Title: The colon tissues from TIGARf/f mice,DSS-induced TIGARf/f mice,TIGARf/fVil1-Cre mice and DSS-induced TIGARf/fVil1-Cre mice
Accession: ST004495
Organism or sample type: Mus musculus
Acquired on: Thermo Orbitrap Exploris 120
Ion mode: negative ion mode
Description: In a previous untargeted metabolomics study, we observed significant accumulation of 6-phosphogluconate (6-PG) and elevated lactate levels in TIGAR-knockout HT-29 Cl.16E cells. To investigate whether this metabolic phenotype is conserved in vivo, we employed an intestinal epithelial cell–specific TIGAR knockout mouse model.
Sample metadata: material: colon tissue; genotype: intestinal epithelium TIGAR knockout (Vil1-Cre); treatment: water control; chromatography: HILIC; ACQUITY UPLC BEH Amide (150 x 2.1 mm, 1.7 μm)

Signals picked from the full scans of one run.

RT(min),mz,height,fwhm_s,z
3.09,192.8807,2.0e5,41,-
3.09,283.0285,2.0e5,46,-
3.09,214.0332,1.6e5,13,-
3.09,740.5232,1.5e5,9,-
3.09,926.6073,1.3e5,3,-
3.09,828.5735,1.5e5,3,1
3.09,177.8623,2.2e5,38,-
3.10,199.9098,3.2e5,47,-
3.10,772.5285,3.0e5,3,-
3.10,167.8368,1.7e5,12,-
3.11,801.5759,2.0e5,4,-
3.11,310.9665,2.0e5,8,-
3.11,210.9351,1.6e5,5,-
3.11,799.5605,5.6e5,3,1
3.11,738.5087,2.6e5,13,1
3.11,135.0452,1.3e5,5,-
3.12,817.5336,3.8e5,5,-
3.12,790.5143,2.5e5,3,-
3.12,180.0163,1.7e5,3,-
3.12,309.0688,1.6e5,3,-
3.12,874.5331,1.5e5,3,-
3.12,819.5496,1.1e6,3,1
3.12,792.5305,6.5e5,3,-
3.12,898.5790,5.5e5,3,1
3.12,896.5636,2.3e5,3,1
3.12,415.1141,2.0e5,6,-
3.12,90.7315,1.8e5,3,-
3.12,901.5508,1.6e5,4,1
3.13,748.5276,5.7e5,3,1
3.13,794.5370,3.2e5,5,-
3.13,797.5456,2.6e5,3,1
3.14,91.0553,3.2e5,15,-
3.14,217.0482,1.5e5,5,-
3.14,211.0588,1.5e5,12,-
3.14,746.5130,7.4e5,3,1
3.14,167.8367,1.6e5,1,-
3.14,804.5732,1.3e5,3,-
3.15,203.0231,3.9e5,113,-
3.15,802.5572,2.4e5,3,1
3.15,202.9874,2.2e5,70,-
